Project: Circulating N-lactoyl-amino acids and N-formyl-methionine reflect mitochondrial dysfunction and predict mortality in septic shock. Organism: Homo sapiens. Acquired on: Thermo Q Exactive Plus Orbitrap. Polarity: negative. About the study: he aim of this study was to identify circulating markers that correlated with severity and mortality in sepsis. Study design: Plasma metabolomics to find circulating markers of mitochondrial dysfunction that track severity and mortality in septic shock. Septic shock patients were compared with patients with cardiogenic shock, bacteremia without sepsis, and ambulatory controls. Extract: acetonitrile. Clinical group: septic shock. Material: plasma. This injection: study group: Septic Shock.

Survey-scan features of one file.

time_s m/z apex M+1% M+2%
229 262.014 1.3e5 - -
229 93.035 1.2e5 - -
229 110.025 1.1e5 - -
229 325.165 1.0e5 - -
229 335.080 8.4e4 - -
229 115.004 8.3e4 - -
229 171.103 8.2e4 - -
229 124.040 7.8e4 - -
229 199.170 7.8e4 - -
229 135.056 7.2e4 - -
229 140.035 5.6e4 - -
230 224.028 8.9e5 - -
230 207.014 5.1e5 - -
230 522.260 4.4e5 32 34
230 597.365 4.4e5 43 -
230 217.108 3.6e5 - -
230 480.297 3.3e5 36 -
230 136.040 2.8e5 - -
230 631.241 2.5e5 - -
230 641.355 2.5e5 - -
230 251.094 2.3e5 - -
230 296.114 1.9e5 - -
230 527.298 1.9e5 - -
230 261.079 1.8e5 - -
230 226.023 1.8e5 - -
230 147.047 1.7e5 - -
230 163.007 1.7e5 - -
230 548.264 1.6e5 - -
230 369.085 1.6e5 - -
230 231.028 1.5e5 - -
230 206.017 1.4e5 - -
230 227.021 1.3e5 - -
230 235.069 1.3e5 - -
230 275.036 1.2e5 - -
230 177.041 1.1e5 - -
230 261.001 1.1e5 - -
230 242.044 1.1e5 - -
230 281.055 1.0e5 - -
230 87.020 9.8e4 - -
230 139.051 9.8e4 - -
230 190.018 9.6e4 - -
230 354.164 9.0e4 - -
230 281.070 8.8e4 - -
230 97.030 8.6e4 - -
230 250.982 8.1e4 - -
230 299.186 7.4e4 - -
230 580.219 7.2e4 - -
230 157.062 5.2e4 - -
231 217.029 6.3e5 - -
231 210.932 5.8e5 - -
231 473.276 5.6e5 29 -
231 213.017 4.9e5 - -
231 448.307 4.1e5 31 -
231 181.072 3.7e5 - -
231 197.046 3.4e5 - -
231 121.051 2.5e5 - -
231 312.908 2.4e5 - -
231 303.002 2.1e5 - -
231 498.263 2.0e5 - -
231 219.037 1.9e5 - -
231 116.972 1.8e5 - -
231 215.014 1.7e5 - -
231 231.045 1.6e5 - -
231 209.934 1.6e5 - -
231 484.284 1.3e5 - -
231 291.083 1.3e5 - -
231 803.422 1.2e5 - -
231 100.023 1.2e5 - -
231 314.906 1.0e5 - -
231 168.832 9.3e4 - -
231 253.135 7.1e4 - -
231 271.041 5.4e4 - -
232 336.073 1.0e6 15 -
232 307.119 9.2e5 16 -
232 162.842 5.5e5 - -
232 164.840 4.8e5 - -
232 262.039 4.5e5 - -
232 332.154 4.4e5 - -
232 229.083 4.0e5 - -
232 193.035 3.4e5 - -
232 159.103 3.0e5 - -
232 195.053 2.8e5 - -
232 476.183 2.7e5 31 -
232 357.062 2.4e5 - -
232 345.165 2.4e5 54 -
232 399.196 2.1e5 - -
232 702.240 2.1e5 - -
232 255.056 2.0e5 - -
232 222.968 1.7e5 - -
232 303.050 1.7e5 - -
232 332.077 1.2e5 - -
232 286.912 1.1e5 - -
232 216.051 9.9e4 - -
232 314.151 9.4e4 - -
232 759.288 7.5e4 - -
232 469.245 6.9e4 - -
232 118.969 5.8e4 - -
232 342.734 5.6e4 - -
233 135.895 9.4e5 - -
233 96.922 9.2e5 - -
233 194.906 8.6e5 - -
233 116.929 8.3e5 - -
233 96.970 7.9e5 - -
233 299.046 7.0e5 13 -
233 269.067 6.8e5 - -
233 315.042 6.6e5 12 -
233 696.219 6.4e5 33 -
233 246.992 5.5e5 - -
233 220.971 4.3e5 - -
233 353.161 3.8e5 - -
233 132.900 3.7e5 - -
233 267.074 3.7e5 - -
233 421.125 3.0e5 - -
233 457.102 2.8e5 - -
233 137.892 2.7e5 - -
233 825.839 2.7e5 - -
233 160.936 2.6e5 - -
233 516.156 2.4e5 - -
233 471.260 2.4e5 28 -
233 552.133 2.3e5 24 31
233 252.942 2.2e5 - -
233 118.918 2.0e5 - -
233 166.835 2.0e5 - -
233 832.305 2.0e5 40 -
233 343.995 1.9e5 - -
233 489.152 1.8e5 - -
233 154.881 1.8e5 - -
233 172.019 1.6e5 - -
233 839.262 1.5e5 51 -
233 166.984 1.5e5 - -
233 371.105 1.5e5 - -
233 732.195 1.4e5 - -
233 195.906 1.4e5 - -
233 316.130 1.3e5 - -
233 491.168 1.2e5 - -
233 300.182 1.0e5 - -
233 229.109 9.7e4 - -
233 537.271 9.7e4 - -
233 238.913 9.4e4 - -
233 153.869 9.1e4 - -
233 117.929 8.7e4 - -
233 827.838 8.6e4 - -
233 161.842 8.4e4 - -
233 234.931 8.3e4 - -
233 459.099 8.0e4 - -
233 389.137 7.4e4 - -
233 159.939 6.9e4 - -
233 138.890 6.6e4 - -
233 157.037 6.0e4 - -
233 373.102 5.3e4 - -
233 214.997 4.8e4 - -
235 241.145 6.5e5 - -
235 152.884 5.4e5 - -
235 268.801 5.3e5 - -
235 150.887 5.1e5 - -
235 566.334 4.2e5 26 -
235 317.114 4.1e5 - -
235 494.313 3.7e5 - -
235 210.842 3.5e5 - -
235 270.798 3.4e5 - -
235 201.027 3.1e5 - -
235 266.804 3.0e5 - -
235 257.044 2.5e5 - -
235 115.015 2.0e5 - -
235 467.229 2.0e5 - -
235 212.839 1.8e5 - -
235 284.775 1.8e5 - -
235 98.949 1.4e5 - -
235 626.363 1.4e5 - -
235 215.023 1.3e5 - -
235 464.183 1.2e5 - -
235 286.772 1.1e5 - -
235 398.103 9.7e4 - -
235 282.778 9.1e4 - -
235 254.939 9.0e4 - -
235 186.077 8.7e4 - -
235 270.618 8.5e4 - -
235 226.817 8.3e4 - -
235 197.958 8.0e4 - -
235 442.142 7.0e4 - -
235 154.062 7.0e4 - -
235 159.845 6.2e4 - -
235 168.858 5.7e4 - -
235 221.971 5.3e4 - -
235 319.140 5.2e4 - -
235 312.136 5.1e4 - -
236 276.978 3.3e5 - -
236 189.034 2.9e5 - -
236 269.051 2.4e5 - -
236 158.021 2.0e5 - -
236 361.224 1.7e5 - -
236 202.064 1.4e5 - -
236 278.975 1.3e5 - -
236 155.046 9.2e4 - -
236 203.093 8.4e4 - -
236 397.200 8.2e4 - -
236 275.982 8.0e4 - -
236 132.030 6.8e4 - -
236 268.054 6.7e4 - -
236 329.923 5.9e4 - -
236 384.718 5.5e4 - -
236 168.067 4.2e4 - -
237 227.129 8.0e5 - -
237 166.087 6.1e5 13 -
237 229.145 3.7e5 - -
237 98.967 3.0e5 - -
237 231.064 2.9e5 - -
237 233.103 2.8e5 - -
237 354.120 2.8e5 - -
237 208.845 2.4e5 - -
237 294.993 2.2e5 - -
237 441.213 1.8e5 - -
237 170.833 1.7e5 - -
237 156.030 1.2e5 - -
237 513.270 1.1e5 - -
237 233.061 1.0e5 - -
237 210.077 9.8e4 - -
237 259.041 8.5e4 - -
237 173.057 7.5e4 - -
237 297.065 6.8e4 - -
237 325.081 5.8e4 - -
237 386.716 5.4e4 - -
237 265.038 5.4e4 - -
237 166.861 5.1e4 - -
237 100.946 5.0e4 - -
237 224.819 4.8e4 - -
237 381.177 4.1e4 - -
238 82.954 9.1e5 - -
238 203.051 4.3e5 - -
238 229.048 3.7e5 - -
238 84.951 3.2e5 - -
238 99.045 2.7e5 - -
238 313.070 2.6e5 - -
238 85.030 2.5e5 - -
238 119.947 2.0e5 - -
238 323.127 1.3e5 - -
238 326.760 1.2e5 - -
238 174.964 1.2e5 - -
238 99.009 1.2e5 - -
238 287.150 1.1e5 - -
238 272.795 1.1e5 - -
238 328.757 1.1e5 - -
238 480.177 8.0e4 - -
238 459.142 8.0e4 - -
238 324.763 7.8e4 - -
238 172.830 7.5e4 - -
238 319.047 7.5e4 - -
238 192.023 7.4e4 - -
238 121.944 6.8e4 - -
238 102.064 5.4e4 - -
238 94.030 5.3e4 - -
238 176.961 5.0e4 - -
238 208.062 4.9e4 - -
238 171.078 4.6e4 - -
240 131.071 8.3e5 - -
240 606.188 5.6e5 31 -
240 112.052 5.2e5 - -
240 173.004 2.5e5 - -
240 215.068 2.1e5 - -
240 220.024 1.5e5 - -
240 130.957 1.5e5 - -
240 293.176 1.4e5 - -
240 119.017 1.2e5 - -
240 273.092 1.1e5 - -
240 168.836 9.7e4 - -
240 330.138 9.3e4 - -
240 175.001 9.2e4 - -
240 315.067 8.4e4 - -
240 236.057 8.2e4 - -
240 185.045 6.8e4 - -
240 329.153 6.1e4 - -
240 196.037 6.0e4 - -
240 106.041 5.6e4 - -
240 156.912 3.3e4 - -
241 185.022 4.5e5 - -
241 373.114 3.8e5 17 -
241 685.927 3.3e5 16 36
241 169.834 2.1e5 - -
241 637.176 1.8e5 - -
241 167.837 1.8e5 - -
241 230.997 1.8e5 - -
241 124.002 1.8e5 - -
241 187.019 1.7e5 - -
241 171.832 9.5e4 - -
241 175.098 7.7e4 - -
241 238.084 7.7e4 - -
241 629.949 7.1e4 - -
241 627.953 6.3e4 - -
241 232.976 6.0e4 - -
241 302.035 6.0e4 - -
241 123.020 3.9e4 - -
242 155.002 4.8e5 - -
242 324.060 2.2e5 - -
242 127.001 9.6e4 - -
242 245.114 8.3e4 - -
242 447.260 8.2e4 - -
242 758.276 5.4e4 - -
242 250.982 4.8e4 - -
242 231.006 3.6e4 - -
243 165.019 7.6e5 - -
243 227.104 4.1e5 - -
243 156.991 2.6e5 - -
243 261.041 2.4e5 - -
243 239.060 1.7e5 - -
243 319.000 1.4e5 - -
243 243.018 1.1e5 - -
243 263.038 1.0e5 - -
243 92.026 8.4e4 - -
243 443.157 6.9e4 - -
243 151.040 4.0e4 - -
243 313.057 3.4e4 - -
244 188.056 5.9e5 - -
244 147.030 5.2e5 - -
244 288.986 5.1e5 - -
244 247.063 3.6e5 - -
244 270.975 3.2e5 - -
244 320.997 1.1e5 - -
244 263.094 5.7e4 - -
244 378.242 4.8e4 - -
246 261.079 7.0e5 - -
246 276.077 5.0e5 - -
246 119.035 4.1e5 - -
246 283.030 2.4e5 - -
246 260.082 2.4e5 - -
246 271.051 2.2e5 - -
246 287.990 1.4e5 - -
247 163.061 6.0e5 - -
247 357.066 5.2e5 - -
247 147.045 4.6e5 - -
247 187.035 3.0e5 - -
247 192.066 2.8e5 - -
248 253.093 9.3e5 - -
248 115.020 8.7e5 - -
248 126.905 6.3e5 - -
248 90.019 5.8e5 - -
248 125.001 4.7e5 - -
248 207.077 4.6e5 - -
248 217.012 4.1e5 - -
248 114.024 3.1e5 - -
248 243.968 2.6e5 - -
248 781.812 2.3e5 - -
248 275.114 2.2e5 - -
248 925.720 1.9e5 - -
248 144.045 1.5e5 - -
249 204.048 8.9e5 - -
249 296.044 6.3e5 - -
249 723.882 5.2e5 - -
249 269.088 3.5e5 - -
249 222.011 3.1e5 - -
249 148.991 2.3e5 - -
249 263.059 1.9e5 - -
249 174.038 1.9e5 - -
249 628.378 1.8e5 - -
250 193.062 9.3e5 - -
250 146.983 6.3e5 - -
250 74.024 3.2e5 - -
250 683.912 3.0e5 - -
250 88.568 2.7e5 - -
250 89.485 2.5e5 - -
250 271.626 2.5e5 - -
250 148.980 1.9e5 - -
250 122.025 1.7e5 - -
250 126.998 1.0e5 - -
251 201.802 3.2e5 - -
251 223.009 1.7e5 - -
253 203.064 3.9e5 - -
253 200.061 1.3e5 - -
254 201.058 5.4e5 - -
254 231.068 3.1e5 - -
254 199.170 1.1e5 - -
254 281.249 1.0e5 - -
254 170.057 9.6e4 - -
254 158.082 8.4e4 - -
254 134.047 8.0e4 - -
255 190.072 7.1e5 - -
255 868.888 5.2e5 19 -
255 298.990 4.7e5 - -
255 129.019 4.1e5 - -
255 92.876 2.8e5 - -
255 90.426 1.8e5 - -
255 96.212 1.6e5 - -
255 887.862 8.9e4 - -
255 166.087 6.2e4 - -
256 261.088 6.7e5 16 -
256 553.229 2.3e5 - -
256 90.317 1.8e5 - -
256 116.072 1.8e5 - -
256 131.084 5.2e4 - -
257 269.055 4.9e5 13 31
257 962.906 4.3e5 32 -
257 295.140 3.0e5 - -
257 906.942 2.9e5 - -
257 610.360 1.7e5 - -
257 775.131 1.7e5 - -
257 493.147 1.4e5 - -
257 776.547 1.4e5 - -
257 233.078 1.3e5 - -
257 203.589 1.1e5 - -
257 859.809 9.9e4 - -
257 414.096 9.5e4 - -
